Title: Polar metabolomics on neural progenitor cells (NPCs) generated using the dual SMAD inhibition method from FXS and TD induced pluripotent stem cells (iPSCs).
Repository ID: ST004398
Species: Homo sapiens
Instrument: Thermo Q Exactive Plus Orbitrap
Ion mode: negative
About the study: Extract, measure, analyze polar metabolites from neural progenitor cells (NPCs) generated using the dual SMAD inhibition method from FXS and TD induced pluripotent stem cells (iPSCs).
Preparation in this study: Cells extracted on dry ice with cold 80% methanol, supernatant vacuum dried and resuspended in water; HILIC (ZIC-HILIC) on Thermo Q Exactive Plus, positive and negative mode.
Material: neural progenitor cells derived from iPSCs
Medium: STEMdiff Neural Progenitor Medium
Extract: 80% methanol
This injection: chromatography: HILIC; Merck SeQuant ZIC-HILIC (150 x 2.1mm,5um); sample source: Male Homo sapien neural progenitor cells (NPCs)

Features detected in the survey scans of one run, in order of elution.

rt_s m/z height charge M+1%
452 247.040 1.3e5 - -
452 238.084 1.3e5 - -
452 236.078 1.3e5 - -
452 281.102 1.1e5 - -
453 335.902 2.5e5 - -
453 315.905 1.9e5 - -
453 338.895 1.2e5 - -
454 146.866 1.0e6 - -
454 144.869 1.0e6 - -
454 134.882 6.3e5 - -
454 257.925 5.2e5 - -
454 169.097 4.8e5 - -
454 227.069 2.3e5 - -
454 200.950 2.3e5 - -
454 260.918 2.2e5 - -
454 328.169 2.1e5 - -
454 334.913 1.2e5 - -
454 390.886 1.1e5 - -
454 329.923 7.6e5 - -
454 259.921 3.2e5 - -
454 379.909 1.5e5 - -
454 258.100 1.3e5 - -
455 132.945 4.6e5 - -
455 346.891 4.3e5 1 17
455 239.115 2.0e5 - -
455 302.928 1.9e5 - -
455 235.931 1.1e5 - -
456 328.062 2.8e5 - -
456 333.916 1.8e5 - -
457 197.957 8.6e5 - -
457 234.931 5.4e5 - -
457 108.901 4.0e5 - -
457 251.945 3.7e5 - -
457 148.863 3.5e5 - -
457 364.889 3.2e5 - -
457 253.942 2.9e5 - -
457 277.931 2.7e5 - -
457 242.961 2.1e5 - -
457 337.898 2.0e5 - -
457 233.934 1.6e5 - -
457 278.929 1.5e5 - -
457 122.024 1.5e5 - -
457 307.080 1.2e5 - -
457 321.049 4.1e5 1 14
458 326.065 8.8e5 1 16
458 254.939 5.8e5 - -
458 199.953 3.6e5 - -
458 310.902 3.0e5 - -
458 399.144 2.5e5 - -
458 236.928 2.3e5 - -
458 358.008 1.6e5 - -
458 346.879 1.6e5 - -
458 278.938 1.6e5 - -
458 250.093 5.9e5 1 13
458 280.030 5.7e5 - -
458 288.877 2.0e5 - -
458 344.110 1.7e5 - -
458 279.034 1.2e5 - -
460 130.050 7.1e5 - -
460 280.104 7.0e5 - -
460 125.000 2.5e5 - -
460 72.942 2.0e5 - -
460 358.126 1.7e5 1 16
460 246.129 1.6e5 - -
460 241.120 1.3e5 - -
460 286.071 1.3e5 - -
460 274.105 1.3e5 - -
460 278.054 1.2e5 - -
461 105.018 7.8e5 - -
461 192.051 4.8e5 - -
461 205.052 3.4e5 - -
461 196.062 3.1e5 - -
461 159.030 3.0e5 - -
461 292.892 2.6e5 - -
461 286.880 2.5e5 - -
461 70.945 2.4e5 - -
461 218.068 2.1e5 - -
461 189.087 2.0e5 - -
461 284.030 1.8e5 - -
461 263.089 1.5e5 - -
461 94.040 1.5e5 - -
461 254.080 1.3e5 - -
462 172.957 9.0e5 - -
462 306.077 8.9e5 - -
462 112.984 8.1e5 - -
462 232.084 4.0e5 - -
462 364.106 3.9e5 1 15
462 234.002 3.7e5 - -
462 162.030 3.1e5 - -
462 234.921 2.5e5 - -
462 203.057 2.4e5 - -
462 220.083 2.2e5 - -
462 235.999 2.1e5 - -
462 112.998 1.9e5 - -
462 370.869 1.9e5 - -
462 168.041 1.9e5 - -
462 293.081 1.8e5 - -
462 148.062 1.7e5 - -
462 186.043 1.7e5 - -
462 366.886 1.6e5 - -
462 248.079 1.5e5 - -
462 243.026 1.3e5 - -
462 229.049 1.2e5 - -
462 326.040 1.1e5 - -
463 382.075 9.7e5 1 15
463 288.909 9.6e5 - -
463 438.985 4.0e5 1 14
463 239.077 3.4e5 - -
463 327.037 1.6e5 - -
463 364.118 1.6e5 - -
463 265.019 1.5e5 - -
464 244.023 6.3e5 - -
464 360.011 5.8e5 - -
464 471.079 4.7e5 - -
464 241.029 3.4e5 - -
464 211.931 3.2e5 - -
464 268.902 3.1e5 - -
464 130.013 3.1e5 - -
464 246.020 2.8e5 - -
464 72.008 2.6e5 - -
464 464.981 2.5e5 - -
464 377.086 2.2e5 - -
464 412.072 2.0e5 - -
464 344.075 1.9e5 - -
464 243.065 1.7e5 - -
464 294.179 1.5e5 - -
464 247.023 1.1e5 - -
464 223.008 1.1e5 - -
464 363.109 1.1e5 - -
464 234.015 3.3e5 - -
464 507.056 3.3e5 - -
464 293.010 3.1e5 - -
464 470.083 2.4e5 - -
464 396.984 2.3e5 - -
464 506.060 2.2e5 - -
464 236.012 1.7e5 - -
464 509.052 1.6e5 - -
464 549.057 1.4e5 - -
464 362.049 1.1e5 - -
465 190.035 1.0e6 - -
465 88.003 9.3e5 - -
465 142.050 9.3e5 - -
465 160.841 9.2e5 - -
465 102.018 9.2e5 - -
465 237.124 8.4e5 - -
465 162.838 7.7e5 - -
465 192.066 7.7e5 - -
465 83.012 7.2e5 - -
465 146.045 5.4e5 - -
465 347.075 4.3e5 - -
465 245.007 3.9e5 - -
465 161.008 3.2e5 - -
465 167.836 3.0e5 - -
465 124.987 2.7e5 - -
465 112.011 2.5e5 - -
465 255.997 2.0e5 - -
465 329.153 1.3e5 - -
465 245.078 1.3e5 - -
465 247.004 1.2e5 - -
466 353.014 1.2e5 - -
466 349.072 1.2e5 - -
467 199.804 6.0e5 - -
467 369.121 3.0e5 1 14
467 323.079 1.8e5 - -
467 228.981 1.6e5 - -
467 123.030 1.5e5 - -
467 427.126 1.5e5 - -
467 272.944 1.1e5 - -
468 75.007 9.9e5 - -
468 195.810 6.9e5 - -
468 157.086 2.2e5 - -
468 217.072 1.5e5 - -
468 158.035 1.5e5 - -
468 227.033 1.3e5 - -
468 222.078 1.3e5 - -
468 253.010 1.3e5 - -
468 251.024 1.3e5 - -
468 295.056 1.2e5 - -
468 178.073 1.2e5 - -
468 164.065 1.1e5 - -
470 116.034 7.6e5 - -
470 176.009 5.1e5 - -
470 211.001 4.7e5 - -
470 686.100 2.7e5 1 20
470 103.039 2.3e5 - -
470 170.996 1.4e5 - -
470 199.097 1.3e5 - -
471 306.100 3.2e5 - -
471 158.081 2.1e5 - -
471 377.002 1.5e5 - -
471 134.046 1.3e5 - -
471 305.104 1.2e5 - -
471 239.140 1.2e5 - -
471 382.104 3.2e5 - -
471 299.025 2.9e5 - -
472 271.102 3.3e5 - -
472 310.078 3.2e5 - -
472 352.093 1.9e5 - -
472 292.067 1.3e5 - -
472 346.992 1.1e5 - -
